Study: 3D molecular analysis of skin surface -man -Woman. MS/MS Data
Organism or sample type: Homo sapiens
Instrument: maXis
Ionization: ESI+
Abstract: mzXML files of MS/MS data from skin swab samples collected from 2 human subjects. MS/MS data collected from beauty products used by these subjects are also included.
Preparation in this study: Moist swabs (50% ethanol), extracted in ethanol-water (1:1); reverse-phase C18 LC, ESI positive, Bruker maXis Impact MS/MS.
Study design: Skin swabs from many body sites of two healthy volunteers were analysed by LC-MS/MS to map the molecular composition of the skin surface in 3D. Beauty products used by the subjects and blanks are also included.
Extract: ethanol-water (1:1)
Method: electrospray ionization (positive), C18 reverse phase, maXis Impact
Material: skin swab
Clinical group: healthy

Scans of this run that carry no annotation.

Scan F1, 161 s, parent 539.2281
[357.1311/100, 435.8505/98, 481.4783/98, 303.0403/91, 211.0699/89, 257.1376/84, 315.1171/82, 209.0768/79, 328.9873/79, 112.0439/77]

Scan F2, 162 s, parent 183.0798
[141.9577/100, 155.0732/65, 97.9689/51, 140.0456/48, 104.9597/32, 181.0827/31, 129.9848/27, 137.9395/27, 125.0613/26, 140.9521/26]

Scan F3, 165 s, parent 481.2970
[267.1480/100, 209.0767/86, 137.0598/84, 257.1439/74, 436.1287/69, 160.0561/65, 259.1006/60, 303.2169/58, 391.1266/58, 451.1679/58]

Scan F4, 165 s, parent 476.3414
[459.2839/100, 305.1015/60, 428.1363/60, 431.1269/59, 265.1624/54, 412.9554/52, 461.2770/52, 251.0060/49, 313.2017/49, 100.9697/47]

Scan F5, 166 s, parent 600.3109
[249.1104/100, 267.1223/64, 250.1155/32, 204.0768/24, 170.0775/20, 232.1085/20, 521.2034/19, 187.0766/17, 135.0820/17, 353.1707/16]

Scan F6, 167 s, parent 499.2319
[320.0999/100, 497.2634/100, 114.0306/96, 133.0543/96, 313.1206/96, 143.0413/93, 471.0851/87, 277.0912/82, 321.1190/82, 429.4013/82]

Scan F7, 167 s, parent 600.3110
[267.1227/100, 249.1133/100, 251.1238/58, 250.1166/33, 597.7923/26, 264.0086/25, 504.6762/24, 142.0600/23, 378.0994/23, 399.1688/23]

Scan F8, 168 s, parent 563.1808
[365.0771/100, 343.1005/88, 321.0868/58, 189.0934/52, 561.3237/52, 166.0273/51, 395.3569/50, 424.0980/50, 414.7041/49, 506.5645/49]

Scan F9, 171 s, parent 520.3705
[503.3033/100, 504.3055/35, 157.0591/31, 178.1065/29, 365.0875/29, 133.0819/28, 265.1550/28, 139.0027/26, 295.1144/25, 424.9755/25]

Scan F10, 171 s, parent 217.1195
[139.0473/100, 157.0716/96, 162.9467/89, 174.0688/89, 177.0166/80, 128.0650/72, 201.0916/72, 173.0019/67, 173.0568/65, 141.0892/61]

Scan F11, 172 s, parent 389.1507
[160.9208/100, 308.0947/100, 387.1483/88, 352.1466/78, 365.2282/78, 133.0635/72, 353.1594/68, 379.7031/68, 358.1697/67, 344.1190/64]

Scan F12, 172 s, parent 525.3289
[219.1001/100, 281.1328/100, 309.2275/90, 373.2125/90, 238.9557/84, 220.1040/83, 237.1103/81, 107.0536/79, 123.0399/79, 209.0824/79]

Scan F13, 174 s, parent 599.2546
[205.0454/100, 434.0322/67, 206.0518/61, 216.0981/53, 313.1487/49, 490.7974/49, 305.0805/48, 460.0710/45, 417.1589/44, 258.8506/44]

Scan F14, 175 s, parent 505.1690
[207.2419/100, 343.1265/92, 446.7107/88, 453.8303/82, 329.0917/80, 365.0797/80, 261.1032/78, 181.9863/77, 182.9971/77, 195.1700/77]

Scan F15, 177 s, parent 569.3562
[249.1070/100, 251.0659/83, 163.0763/80, 237.0369/77, 423.0986/73, 265.0703/70, 305.1501/67, 521.1851/67, 251.1328/66, 301.0791/64]

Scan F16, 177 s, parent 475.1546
[473.1856/100, 440.9671/71, 279.1388/67, 305.0319/67, 347.0193/67, 250.1208/64, 399.3437/64, 167.0957/63, 339.1422/63, 181.0560/61]

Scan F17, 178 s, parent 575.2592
[180.9864/100, 147.0437/85, 484.1411/79, 308.7763/74, 358.0229/74, 423.0905/74, 442.1548/71, 137.0575/67, 253.0817/67, 419.1211/67]

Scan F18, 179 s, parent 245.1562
[228.1327/100, 179.1145/94, 225.1846/90, 227.1223/83, 171.1016/79, 192.0219/79, 233.0949/79, 209.1976/75, 151.0083/73, 209.1099/73]

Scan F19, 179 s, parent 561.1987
[559.1880/100, 526.9848/78, 321.0977/72, 544.2139/72, 471.1716/66, 129.0518/64, 272.0953/63, 559.1548/63, 430.1068/61, 232.0600/60]

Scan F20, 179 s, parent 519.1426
[355.1143/100, 237.0829/95, 359.0629/89, 107.0475/84, 291.0772/78, 476.8475/78, 181.0480/77, 365.0838/70, 84.9356/69, 161.0522/69]

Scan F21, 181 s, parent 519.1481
[195.0950/100, 247.1303/98, 493.7337/98, 380.2345/91, 318.0842/84, 498.9876/81, 358.1395/77, 245.8150/75, 458.0543/75, 157.0865/74]

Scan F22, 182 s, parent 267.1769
[265.1378/100, 207.0787/31, 213.1304/31, 219.1573/31, 197.1881/30, 97.9413/28, 223.2387/28, 158.9954/28, 123.0046/27, 210.1196/27]

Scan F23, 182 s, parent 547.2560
[291.1009/100, 405.1630/88, 534.3287/85, 529.1752/79, 508.9682/77, 450.1834/76, 544.2462/76, 253.1576/71, 544.6967/70, 115.9575/68]

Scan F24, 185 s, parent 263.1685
[245.1366/100, 227.1267/65, 171.0990/39, 209.1530/35, 261.1246/26, 261.1485/19, 189.1116/19, 172.1236/19, 125.0945/18, 133.1302/18]

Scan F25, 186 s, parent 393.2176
[114.9078/100, 371.7340/91, 284.2661/88, 358.1097/88, 377.1522/78, 197.9855/76, 237.9541/76, 355.8987/74, 301.0963/71, 391.1740/71]

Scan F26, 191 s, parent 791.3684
[603.2042/100, 604.2100/80, 605.2062/44, 246.1429/29, 339.1022/23, 411.1762/23, 703.2507/22, 393.1800/22, 412.1956/22, 331.1132/21]

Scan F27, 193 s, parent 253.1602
[245.9308/100, 219.0986/93, 215.0917/84, 195.9077/71, 219.1398/71, 120.9847/69, 178.9788/68, 171.0992/66, 191.0141/66, 251.0535/56]

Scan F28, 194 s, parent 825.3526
[604.0956/100, 467.2103/98, 773.2593/90, 800.0895/88, 430.1621/86, 218.0540/82, 526.6880/82, 530.1235/82, 642.3504/82, 189.2058/80]

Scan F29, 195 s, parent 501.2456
[499.2032/100, 209.1514/74, 348.9979/69, 240.1291/67, 272.1082/67, 348.7080/67, 91.0405/63, 195.9186/60, 181.0532/57, 460.1521/54]

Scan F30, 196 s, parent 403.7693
[395.2234/100, 258.0928/96, 217.0325/88, 320.1890/81, 384.2383/81, 233.0828/75, 395.7248/72, 347.2234/71, 188.0988/68, 394.9141/67]

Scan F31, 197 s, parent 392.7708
[391.2139/100, 199.1380/59, 165.0979/56, 188.1097/55, 229.2553/52, 345.1979/52, 353.1932/50, 180.0773/49, 265.1644/48, 289.1554/48]

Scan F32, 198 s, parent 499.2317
[151.0427/100, 376.0632/90, 311.2082/87, 182.0617/82, 108.0568/79, 250.9526/78, 443.2815/75, 267.1124/72, 496.6837/70, 451.1682/67]

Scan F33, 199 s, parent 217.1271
[107.0908/100, 174.9918/94, 129.0247/86, 189.0635/82, 106.0861/71, 215.0728/71]

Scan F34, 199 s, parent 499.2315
[497.1752/100, 141.0585/82, 390.4618/68, 453.1483/62, 185.0895/58, 283.0828/57, 497.2708/57, 458.1311/56, 311.1307/54, 227.1531/52]

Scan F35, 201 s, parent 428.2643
[418.2499/100, 383.1079/65, 369.1983/58, 135.1168/53, 369.0912/53, 307.1560/52, 408.1249/52, 231.0850/51, 417.7291/51, 425.7556/51]

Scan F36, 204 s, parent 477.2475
[279.1347/100, 297.1442/97, 165.0876/48, 234.0774/45, 313.0930/44, 385.0970/43, 223.0742/42, 289.0945/42, 475.2603/42, 107.0455/41]

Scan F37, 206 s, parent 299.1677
[193.0325/100, 202.9982/100, 257.2470/98, 283.1631/96, 210.8732/95, 163.1449/93, 169.1290/93, 265.1481/93, 199.0789/91, 105.9815/87]

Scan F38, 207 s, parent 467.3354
[465.2509/100, 445.2274/86, 459.2877/85, 326.0987/76, 411.1617/75, 168.0540/68, 353.2342/66, 151.0426/55, 458.7805/55, 219.0630/54]

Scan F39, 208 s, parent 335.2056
[261.8724/100, 263.0976/100, 333.1672/100, 138.0681/95, 125.0969/93, 319.3028/88, 303.0436/84, 319.2068/84, 196.0412/79, 255.1246/79]

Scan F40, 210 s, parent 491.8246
[185.1031/100, 483.2790/93, 276.0323/85, 473.2778/85, 425.0947/77, 489.1441/76, 474.1310/75, 480.8103/73, 443.1388/69, 477.2605/68]

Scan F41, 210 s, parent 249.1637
[187.1092/100, 143.0580/78, 165.9606/67, 230.0484/65, 237.1441/64, 207.1360/60, 154.1869/59, 174.1896/59, 232.0721/57, 247.2461/57]

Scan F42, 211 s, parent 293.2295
[160.1347/100, 142.1194/76, 85.9823/62, 139.1130/57, 161.0622/56, 163.0102/52, 291.1077/52, 274.2144/51, 276.7567/49, 279.1588/49]

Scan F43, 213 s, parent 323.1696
[247.1239/100, 319.2563/100, 276.0914/98, 298.7284/96, 263.1458/93, 246.0863/91, 285.2764/91, 299.0828/85, 243.7847/84, 164.0841/82]

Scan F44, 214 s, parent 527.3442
[182.0533/100, 509.2686/86, 502.8042/66, 254.1504/65, 304.0766/61, 221.1265/60, 323.2369/59, 330.1465/57, 161.1176/55, 163.0380/54]

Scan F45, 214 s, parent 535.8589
[480.8009/100, 534.2546/87, 212.1378/84, 524.8256/83, 465.1772/80, 468.1564/80, 505.2794/77, 148.0491/70, 221.1147/70, 269.1355/69]

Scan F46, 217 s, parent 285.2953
[165.1642/100, 121.0283/91, 153.1605/75, 278.8063/75, 249.2213/71, 145.1194/69, 165.0695/69, 227.0997/67, 171.0260/64, 265.1025/60]

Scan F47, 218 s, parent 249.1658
[160.1014/100, 247.0902/98, 219.1336/94, 207.9874/89, 193.9404/81, 234.1503/79, 134.0662/72, 205.0988/60, 219.1690/60, 246.0709/60]

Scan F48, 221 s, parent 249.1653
[217.1466/100, 130.0142/70, 223.1671/70, 197.9040/69, 191.8066/66, 171.2107/57, 233.1098/57, 195.1421/52, 207.0985/51, 159.0379/49]

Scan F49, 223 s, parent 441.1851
[347.1859/100, 401.1028/94, 234.0741/89, 346.0818/89, 368.8729/89, 381.1079/87, 413.1855/87, 126.0937/82, 425.1495/82, 389.2355/81]

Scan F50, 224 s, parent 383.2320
[380.1722/100, 239.0694/98, 233.0826/93, 381.1887/93, 190.1072/89, 223.0899/87, 271.1406/87, 276.2436/87, 363.2378/85, 381.2284/81]

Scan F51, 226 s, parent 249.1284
[229.0652/100, 209.0650/90, 219.1070/88, 219.1836/86, 233.1190/86, 143.0198/79, 158.0432/79, 173.0960/78, 229.1465/78, 175.0678/76]

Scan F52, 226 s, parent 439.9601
[437.2480/100, 191.0027/79, 235.7883/67, 133.0909/64, 392.7257/60, 247.9474/56, 123.0464/54, 190.1154/54, 353.2263/54, 405.0866/54]

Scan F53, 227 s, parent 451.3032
[449.2477/100, 449.2101/91, 447.2490/90, 295.1586/79, 261.0902/77, 279.8373/76, 265.1640/72, 243.1637/68, 210.1079/65, 211.0956/65]

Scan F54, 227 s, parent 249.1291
[230.0966/100, 247.2023/89, 183.0025/83, 169.1315/70, 247.0490/70, 193.1224/69, 161.0647/67, 97.9886/64, 119.0139/62, 114.9547/61]

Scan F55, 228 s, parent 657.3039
[181.0481/100, 343.1004/39, 97.0669/32, 236.0972/26, 425.1929/22, 655.3421/21, 221.1119/21, 199.0761/18, 499.1565/18, 144.0833/18]

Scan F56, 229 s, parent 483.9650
[481.2436/100, 481.9373/56, 476.4949/54, 227.0846/52, 297.2100/50, 304.0800/50, 254.1416/50, 481.9092/50, 213.0575/47, 283.0522/47]

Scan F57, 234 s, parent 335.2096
[137.0643/100, 123.0464/82, 278.1121/80, 313.2083/80, 292.0861/77, 325.1646/75, 169.0770/73, 234.1714/66, 295.1790/66, 130.0755/63]

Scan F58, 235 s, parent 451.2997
[449.2487/100, 431.2337/75, 295.1619/62, 279.1618/57, 351.0453/57, 134.9778/55, 183.0831/53, 333.1618/53, 298.1267/47, 303.1340/46]

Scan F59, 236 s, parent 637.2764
[433.0994/100, 457.6917/100, 387.0161/98, 413.1690/98, 512.6872/96, 489.9640/94, 138.0679/92, 446.2519/92, 621.3450/92, 220.0683/91]

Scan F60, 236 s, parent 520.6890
[306.1134/100, 505.1897/92, 298.1676/87, 314.2128/87, 431.1427/85, 177.1063/84, 476.9771/84, 285.1083/81, 355.1850/81, 287.0943/76]

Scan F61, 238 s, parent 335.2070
[319.3058/100, 244.9760/92, 319.3805/92, 287.0739/85, 174.0554/81, 278.1418/79, 297.1721/79, 309.0625/75, 313.8953/73, 301.1753/71]

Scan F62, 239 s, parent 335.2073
[225.0827/100, 333.1588/100, 291.8853/91, 108.1310/89, 333.1995/83, 294.2394/81, 270.2792/75, 333.1144/74, 231.0542/70, 271.9274/66]

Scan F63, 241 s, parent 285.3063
[265.2516/100, 172.9704/96, 143.1079/91, 227.2047/89, 153.0891/86, 265.0799/84, 246.9801/82, 172.0321/80, 182.2065/80, 210.1974/80]

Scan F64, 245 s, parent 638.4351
[177.1091/100, 242.1500/68, 191.1567/58, 311.2111/58, 524.1783/58, 417.1470/57, 596.2017/57, 593.1928/53, 622.1045/52, 628.6837/52]

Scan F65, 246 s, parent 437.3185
[435.2677/100, 435.2330/79, 419.2700/64, 97.0727/61, 435.1565/55, 374.1432/53, 307.9479/51, 335.0463/51, 112.9578/49, 209.0765/47]

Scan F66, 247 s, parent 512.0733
[177.1137/100, 232.1326/72, 233.7880/66, 155.0978/64, 102.0665/63, 133.0873/63, 509.2688/62, 469.2251/60, 207.0643/57, 479.2664/54]

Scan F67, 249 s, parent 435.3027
[433.2139/100, 433.2560/74, 392.6863/71, 339.1090/67, 209.0822/64, 246.1332/58, 167.0698/57, 270.9734/57, 108.0917/55, 228.0754/55]

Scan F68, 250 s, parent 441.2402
[420.2706/100, 139.9145/97, 175.1469/92, 213.1536/83, 132.0576/79, 366.2061/79, 421.2748/76, 137.0528/73, 422.0144/73, 379.1486/71]

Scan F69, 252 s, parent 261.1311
[228.1233/100, 133.9371/94, 221.0406/90, 231.1178/86, 154.9561/78, 141.0820/69, 179.1062/67]

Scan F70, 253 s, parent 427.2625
[425.2637/100, 396.2671/68, 125.0945/61, 385.2564/61, 208.0731/54, 386.1123/54, 425.2969/52, 99.1185/51, 243.1202/51, 165.0950/49]

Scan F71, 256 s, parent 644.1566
[580.4373/100, 619.1399/93, 641.3437/92, 631.5663/89, 243.1482/85, 351.8775/85, 633.6234/82, 642.5980/82, 583.2023/80, 635.6890/80]

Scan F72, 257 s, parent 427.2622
[425.2554/100, 425.2131/84, 167.0672/59, 425.2869/42, 343.2294/37, 243.1574/35, 369.3353/32, 201.0462/28, 315.1624/28, 333.3870/28]

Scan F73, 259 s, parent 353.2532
[351.2133/100, 333.2091/66, 165.0823/64, 299.0897/60, 351.2580/57, 105.0677/55, 249.0485/53, 292.1678/53, 221.1532/52, 279.1619/52]

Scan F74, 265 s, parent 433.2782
[415.2303/100, 245.1405/85, 416.2331/70, 235.1012/62, 99.8649/59, 431.2352/59, 227.1277/56, 246.1378/50, 110.0057/47, 391.2875/47]

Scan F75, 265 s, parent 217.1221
[199.1335/100, 140.0981/37, 125.0946/32, 195.0448/28, 171.1405/28, 175.9378/23, 153.0915/23, 86.9908/22, 195.0977/19]

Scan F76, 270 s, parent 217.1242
[173.9950/100, 179.0689/100, 215.0926/91, 153.0544/89, 105.0716/87, 215.1160/82, 175.9878/71, 170.9998/44, 178.0424/40, 174.1184/18]

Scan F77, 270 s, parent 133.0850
[122.9779/100, 84.0774/81, 113.9645/74]

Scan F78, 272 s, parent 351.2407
[107.0905/100, 222.0773/100, 276.1739/89, 153.0988/88, 349.1712/88, 223.0362/86, 211.1186/84, 218.7829/77, 219.1716/75, 160.1339/70]

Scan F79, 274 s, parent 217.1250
[177.0889/100, 164.0686/90, 192.0133/88, 215.1832/88, 149.0119/82, 157.0938/82, 119.0854/76, 174.9913/75, 140.9897/57, 113.0951/27]

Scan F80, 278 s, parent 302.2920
[266.2451/100, 267.2447/32, 264.2346/23, 206.9753/21, 254.2571/18, 237.2384/17, 212.1028/17, 237.2471/16, 183.0722/15, 251.1474/15]

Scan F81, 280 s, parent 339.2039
[321.8211/100, 277.0971/94, 281.1767/89, 311.1825/89, 213.0427/87, 157.1011/85, 337.1927/85, 258.1462/79, 157.0139/77, 190.8374/74]

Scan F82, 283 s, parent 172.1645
[130.0073/100, 143.1173/84, 128.1078/67, 100.0767/62, 154.1224/61, 140.1003/60, 111.1209/59, 129.1171/53, 153.0865/51, 116.0860/49]

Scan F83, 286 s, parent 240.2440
[95.0851/100, 224.0272/83, 220.9076/77, 119.0855/75, 209.1369/75, 133.8888/65, 163.0762/65, 86.0708/40, 231.7900/23]

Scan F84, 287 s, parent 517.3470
[466.1606/100, 249.1050/98, 259.0202/94, 514.9429/90, 335.2043/88, 245.0790/86, 316.1278/86, 354.2444/86, 233.2375/84, 513.2778/84]

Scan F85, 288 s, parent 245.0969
[207.0070/100, 113.9688/85, 121.0371/85, 194.1288/84, 243.0418/84, 78.0319/82, 181.0689/73, 192.1348/67, 136.9898/65, 209.1599/55]

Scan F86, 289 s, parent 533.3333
[530.3578/100, 461.1001/87, 186.1222/84, 525.9568/84, 333.1743/82, 413.9301/82, 471.2229/79, 284.0845/78, 346.1150/76, 315.3746/72]

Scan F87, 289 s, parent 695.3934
[133.0909/100, 693.3427/94, 606.1116/92, 379.1756/83, 397.4685/83, 644.1312/83, 237.0704/78, 648.5582/75, 681.8721/74, 221.1236/72]

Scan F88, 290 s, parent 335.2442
[323.6948/100, 295.2439/83, 173.1089/77, 115.0719/67, 280.2334/65, 199.0169/59, 311.1161/58, 332.3231/58, 223.0927/57, 333.1980/54]

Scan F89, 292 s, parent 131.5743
[99.5111/100, 93.8452/92, 118.0551/90, 99.2433/66, 114.1047/62, 92.6997/52]

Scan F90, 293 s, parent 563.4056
[279.1679/100, 363.1156/89, 204.7707/88, 561.3309/88, 406.0997/82, 540.7081/80, 445.1672/77, 314.1911/71, 473.8868/71, 473.1160/69]

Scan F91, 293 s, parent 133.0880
[95.0170/100, 97.9686/93, 83.9843/82, 106.0611/78, 98.0967/69, 115.1059/69, 117.0462/65, 119.0701/62, 124.0725/60]

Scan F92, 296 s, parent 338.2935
[221.9788/100, 182.0607/91, 129.9616/90, 332.3149/84, 97.0920/76, 285.1612/76, 128.8952/71, 82.0315/64, 319.2303/60, 211.1238/55]

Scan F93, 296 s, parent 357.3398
[254.2481/100, 255.2549/32, 321.0463/30, 300.2014/23, 332.1263/22, 320.1341/20, 136.0848/19, 247.0104/18, 355.2627/17, 149.0674/17]

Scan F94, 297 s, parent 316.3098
[280.2632/100, 298.2781/26, 281.2834/25, 278.2425/21, 229.1066/18, 181.0900/16, 107.0717/15, 197.1873/15, 250.2645/15, 198.1890/14]

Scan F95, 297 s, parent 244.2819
[100.9173/100, 139.0842/91, 164.9974/84, 136.0616/82, 192.8658/75, 205.1208/39, 163.0680/32]

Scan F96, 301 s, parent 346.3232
[227.1999/100, 241.2363/44, 241.2703/41, 169.0970/40, 287.0932/40, 127.0379/38, 145.0445/38, 327.2660/38, 228.2006/37, 301.1328/37]

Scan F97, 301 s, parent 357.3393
[254.2452/100, 355.2466/31, 253.1437/28, 227.0537/26, 308.1631/25, 252.9411/25, 339.1003/24, 313.1437/21, 255.2572/21, 199.9465/20]

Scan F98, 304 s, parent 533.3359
[303.0872/100, 531.2302/100, 263.1189/98, 431.2156/98, 156.9935/96, 345.1628/93, 351.0664/93, 235.1674/91, 291.1538/91, 514.3766/91]

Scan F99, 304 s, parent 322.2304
[140.0390/100, 303.2535/21, 121.1045/19, 110.9800/17, 302.2355/16, 95.0866/15, 266.0873/15, 249.0820/13, 290.1428/13, 165.0638/13]

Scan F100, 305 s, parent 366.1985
[363.6802/100, 156.0773/65, 322.1989/57, 111.0848/55, 123.0459/52, 238.1554/52, 337.1572/52, 327.2552/51, 353.7263/51, 289.0049/50]

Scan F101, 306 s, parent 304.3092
[286.2755/100, 268.2605/76, 195.0470/59, 145.0206/57, 213.1062/57, 230.2499/54, 300.3703/47, 286.3285/44, 191.1121/42, 287.2924/42]

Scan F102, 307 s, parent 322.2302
[140.0386/100, 141.0410/23, 142.0400/10, 275.1375/10, 307.9956/9, 125.1364/9, 108.0190/9, 142.1045/8, 188.1306/8, 125.0785/8]

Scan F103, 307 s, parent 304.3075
[286.2748/100, 205.9568/67, 221.2264/53, 186.7765/52, 216.9729/51, 296.1499/51, 94.0455/49, 104.0742/48, 142.1187/48, 161.0969/46]

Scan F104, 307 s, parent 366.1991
[137.0755/100, 258.8656/92, 267.1208/90, 248.0687/80, 193.0068/76, 123.0813/73, 224.1277/73, 304.0374/73, 257.1682/71, 312.0321/69]

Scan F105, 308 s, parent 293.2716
[160.1351/100, 273.2178/56, 275.1455/43, 275.2215/37, 284.1405/35, 262.1354/31, 140.1023/29, 153.0885/29, 291.1208/29, 143.9848/28]

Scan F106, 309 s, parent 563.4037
[182.9587/100, 131.0916/87, 110.0721/77, 391.2155/70, 275.1225/67, 472.1550/67, 504.8261/67, 524.1494/64, 525.4806/64, 267.1526/62]

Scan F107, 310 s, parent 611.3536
[223.1249/100, 351.1861/100, 410.0027/95, 609.3723/90, 457.2352/88, 133.9828/81, 231.0728/79, 262.1355/77, 132.1006/75, 466.7008/75]

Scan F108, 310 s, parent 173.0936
[149.0018/100, 171.1426/90, 130.0059/85, 171.0593/71, 146.9370/69, 165.0690/60, 170.9968/58, 95.0828/54]

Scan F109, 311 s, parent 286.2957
[268.2602/100, 225.1417/30, 267.1963/27, 284.1237/23, 269.2554/22, 148.0172/21, 227.1529/17, 284.2613/15, 113.0610/15, 194.0006/15]

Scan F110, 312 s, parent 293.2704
[160.1332/100, 251.1089/18, 251.1330/18, 203.8374/18, 193.1229/17, 273.2113/17, 202.9945/15, 161.0969/14, 200.0649/14, 94.0938/13]

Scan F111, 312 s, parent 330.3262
[294.2778/100, 226.1133/49, 245.8047/34, 253.2262/34, 194.8330/33, 239.0993/33, 279.0911/33, 211.0920/30, 193.9285/30, 284.2143/29]

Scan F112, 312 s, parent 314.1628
[237.7411/100, 237.1155/93, 177.8243/91, 261.1890/89, 245.0751/85, 287.1339/85, 158.9571/83, 196.0376/83, 312.2466/83, 128.9449/78]

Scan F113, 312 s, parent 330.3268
[294.2765/100, 295.2829/44, 264.2686/31, 265.2652/23, 312.2851/22, 236.9532/20, 323.7084/19, 294.3042/19, 249.2519/17, 237.1371/16]

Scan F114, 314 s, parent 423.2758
[195.1166/100, 421.2789/93, 391.6803/88, 256.9164/86, 353.0160/86, 392.6813/86, 133.0998/84, 420.3549/84, 354.2397/82, 135.0099/80]

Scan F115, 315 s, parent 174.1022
[132.0023/100, 100.9914/43]

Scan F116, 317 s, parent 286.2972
[268.2613/100, 269.2680/25, 250.2488/21, 238.2547/17, 197.1985/13, 244.9972/13, 109.1034/12, 268.1854/12, 124.9918/10, 203.0710/10]

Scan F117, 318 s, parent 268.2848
[160.0452/100, 233.2213/96, 207.2036/86, 249.1510/82, 248.8370/81, 205.1406/79, 223.1127/72, 132.9435/70, 158.8541/70, 123.1165/68]

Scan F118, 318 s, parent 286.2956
[268.2624/100, 217.0196/21, 239.2006/20, 270.1580/18, 119.8768/17, 271.2672/17, 284.3013/17, 193.0480/17, 227.0656/17, 251.2328/16]
